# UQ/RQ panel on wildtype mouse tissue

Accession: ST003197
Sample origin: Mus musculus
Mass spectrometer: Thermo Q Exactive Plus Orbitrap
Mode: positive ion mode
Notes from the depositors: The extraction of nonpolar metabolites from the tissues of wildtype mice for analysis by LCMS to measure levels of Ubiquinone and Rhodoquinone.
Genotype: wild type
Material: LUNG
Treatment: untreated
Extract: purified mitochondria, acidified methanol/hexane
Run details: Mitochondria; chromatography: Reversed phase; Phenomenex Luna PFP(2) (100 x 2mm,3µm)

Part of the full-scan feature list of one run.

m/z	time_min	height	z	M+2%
961.695	6.38	5.5e4	1	56
734.743	6.38	5.4e4	1	20
628.605	6.38	4.1e4	1	-
669.432	6.38	3.2e4	-	-
732.556	6.38	3.1e4	-	-
881.782	6.38	2.9e4	-	-
739.701	6.38	2.9e4	1	-
748.551	6.38	2.7e4	-	-
843.681	6.38	2.6e4	-	-
760.580	6.38	2.4e4	-	-
730.707	6.38	2.2e4	1	-
814.639	6.38	1.9e4	-	-
774.585	6.38	1.9e4	-	-
744.580	6.38	1.8e4	-	-
915.734	6.38	1.7e4	-	-
836.582	6.38	1.7e4	-	-
670.423	6.38	1.5e4	-	-
880.770	6.39	3.2e4	-	-
658.510	6.39	3.1e4	-	-
885.694	6.39	2.3e4	1	-
891.687	6.39	1.7e4	-	-
804.777	6.39	1.7e4	1	-
747.544	6.39	1.5e4	-	-
686.544	6.40	2.9e4	1	-
750.522	6.40	2.7e4	-	-
717.712	6.40	2.6e4	1	-
673.523	6.40	1.9e4	-	-
687.402	6.40	1.8e4	-	-
951.655	6.40	1.5e4	-	-
897.737	6.41	4.3e4	-	-
870.701	6.41	3.5e4	-	-
835.576	6.41	2.7e4	-	-
910.667	6.41	2.7e4	-	-
774.447	6.41	2.1e4	-	-
677.483	6.41	2.0e4	-	-
705.516	6.41	1.8e4	-	-
912.708	6.41	1.7e4	-	-
967.658	6.41	1.6e4	-	-
790.588	6.41	1.5e4	-	-
656.519	6.41	1.5e4	-	-
600.606	6.41	1.4e4	-	-
693.468	6.41	1.4e4	-	-
909.678	6.42	4.5e4	-	-
688.524	6.42	4.0e4	-	-
822.753	6.42	3.7e4	-	-
911.678	6.42	2.7e4	-	-
642.497	6.42	2.5e4	-	-
863.612	6.42	2.1e4	-	-
858.668	6.42	1.9e4	-	-
832.639	6.42	1.7e4	-	-
719.546	6.42	1.4e4	-	-
804.605	6.42	1.4e4	-	-
710.504	6.43	2.1e4	-	-
726.462	6.43	1.7e4	-	-
933.693	6.43	1.6e4	-	-
854.585	6.43	1.5e4	-	-
907.653	6.44	1.6e4	-	-
753.513	6.45	2.9e4	-	-
757.464	6.45	1.8e4	-	-
816.646	6.45	1.8e4	-	-
794.735	6.46	4.5e4	1	19
911.692	6.48	3.4e4	-	-
624.598	6.48	3.2e4	-	-
649.435	6.48	3.1e4	-	-
799.687	6.48	3.0e4	1	-
816.657	6.48	3.0e4	-	-
631.537	6.48	2.7e4	-	-
883.653	6.48	2.5e4	-	-
885.677	6.48	2.4e4	-	-
871.738	6.48	2.2e4	-	-
884.680	6.48	2.1e4	-	-
891.679	6.48	2.1e4	-	-
943.739	6.48	2.0e4	-	-
791.553	6.48	2.0e4	-	-
751.527	6.48	1.9e4	-	-
646.617	6.48	1.8e4	-	-
650.643	6.48	1.8e4	-	-
661.512	6.48	1.6e4	-	-
799.678	6.49	3.2e4	1	-
815.655	6.49	3.2e4	-	-
704.519	6.49	2.2e4	-	-
793.597	6.49	2.1e4	-	-
689.527	6.49	1.8e4	-	-
797.531	6.49	1.6e4	-	-
823.753	6.49	1.5e4	-	-
625.601	6.51	1.7e4	-	-
680.610	6.51	1.6e4	-	-
686.628	6.52	4.0e4	1	-
648.631	6.52	2.8e4	-	-
760.582	6.52	2.3e4	-	-
762.560	6.52	2.1e4	-	-
910.678	6.52	2.0e4	-	-
944.738	6.52	1.5e4	-	-
694.634	6.53	5.0e4	1	-
618.632	6.53	4.0e4	-	-
923.761	6.53	2.8e4	-	-
665.627	6.53	2.5e4	-	-
881.630	6.53	2.2e4	-	-
955.772	6.54	5.8e4	1	37
971.744	6.54	4.8e4	1	-
896.726	6.54	4.0e4	-	-
947.734	6.54	3.9e4	-	-
674.505	6.54	1.8e4	-	-
987.711	6.55	2.2e4	-	-
652.633	6.56	2.5e4	-	-
918.704	6.57	1.8e4	-	-
988.720	6.58	1.9e4	1	-
733.542	6.58	1.6e4	-	-
834.795	6.58	1.4e4	-	-
682.636	6.59	4.6e4	1	-
751.539	6.59	2.0e4	-	-
601.465	6.59	1.7e4	-	-
836.592	6.59	1.6e4	-	-
649.634	6.59	1.4e4	-	-
664.621	6.60	4.9e4	-	-
637.609	6.60	2.0e4	-	-
617.469	6.60	1.8e4	-	-
976.840	6.60	1.8e4	1	-
692.621	6.60	1.6e4	-	-
682.497	6.61	2.4e4	-	-
619.631	6.61	2.0e4	-	-
937.718	6.61	1.6e4	-	-
934.707	6.61	1.5e4	-	-
772.618	6.61	1.4e4	-	-
609.609	6.62	2.4e4	-	-
912.809	6.62	2.2e4	1	-
673.526	6.62	2.0e4	-	-
649.429	6.62	1.8e4	-	-
832.632	6.62	1.5e4	-	-
662.609	6.62	1.5e4	-	-
933.706	6.63	1.6e4	-	-
951.853	6.64	3.6e4	-	-
631.625	6.64	2.7e4	-	-
792.589	6.64	2.4e4	-	-
883.677	6.64	2.3e4	-	-
835.582	6.64	2.2e4	-	-
936.699	6.64	1.6e4	-	-
907.707	6.65	4.0e4	1	-
645.504	6.65	2.0e4	-	-
890.828	6.65	1.5e4	-	-
891.737	6.66	4.3e4	-	-
869.710	6.66	2.8e4	-	-
731.489	6.66	1.8e4	-	-
884.698	6.66	1.7e4	-	-
856.680	6.66	1.6e4	-	-
837.765	6.67	1.6e4	-	-
914.812	6.67	1.5e4	-	-
834.762	6.68	4.5e4	-	-
881.683	6.68	3.8e4	1	-
619.427	6.68	2.0e4	-	-
952.866	6.68	1.9e4	-	-
935.703	6.68	1.9e4	-	-
717.558	6.68	1.5e4	-	-
951.687	6.69	2.4e4	-	-
892.710	6.69	2.1e4	-	-
839.716	6.70	4.1e4	1	-
974.760	6.70	2.3e4	1	-
809.750	6.70	1.6e4	-	-
835.765	6.71	3.3e4	1	-
855.681	6.71	2.6e4	-	-
726.454	6.71	2.3e4	-	-
751.523	6.72	2.0e4	-	-
808.745	6.72	1.8e4	-	-
967.668	6.72	1.6e4	-	-
957.786	6.72	1.5e4	-	-
813.704	6.72	1.4e4	-	-
829.659	6.73	1.4e4	-	-
686.419	6.74	4.4e4	-	-
611.590	6.74	4.3e4	-	-
723.510	6.74	3.2e4	-	-
604.611	6.74	2.4e4	-	-
643.372	6.74	1.7e4	-	-
883.663	6.74	1.7e4	-	-
910.700	6.74	1.6e4	-	-
943.715	6.74	1.4e4	-	-
750.524	6.75	2.6e4	-	-
656.525	6.75	1.9e4	-	-
637.597	6.75	1.6e4	-	-
733.553	6.75	1.5e4	-	-
841.668	6.75	1.5e4	-	-
635.463	6.76	3.1e4	-	-
689.527	6.76	1.9e4	-	-
648.471	6.76	1.8e4	-	-
867.685	6.77	3.2e4	-	-
631.542	6.77	2.0e4	-	-
721.497	6.77	1.8e4	-	-
717.554	6.77	1.6e4	-	-
811.564	6.77	1.5e4	-	-
951.836	6.78	4.3e4	-	-
956.768	6.79	3.6e4	1	-
953.850	6.79	1.7e4	-	-
793.589	6.79	1.6e4	-	-
693.469	6.80	1.6e4	-	-
686.408	6.82	4.2e4	-	-
891.684	6.82	1.7e4	-	-
738.547	6.82	1.6e4	-	-
613.615	6.83	6.0e4	-	-
948.734	6.83	3.1e4	-	-
730.423	6.83	2.7e4	-	-
669.431	6.83	2.6e4	-	-
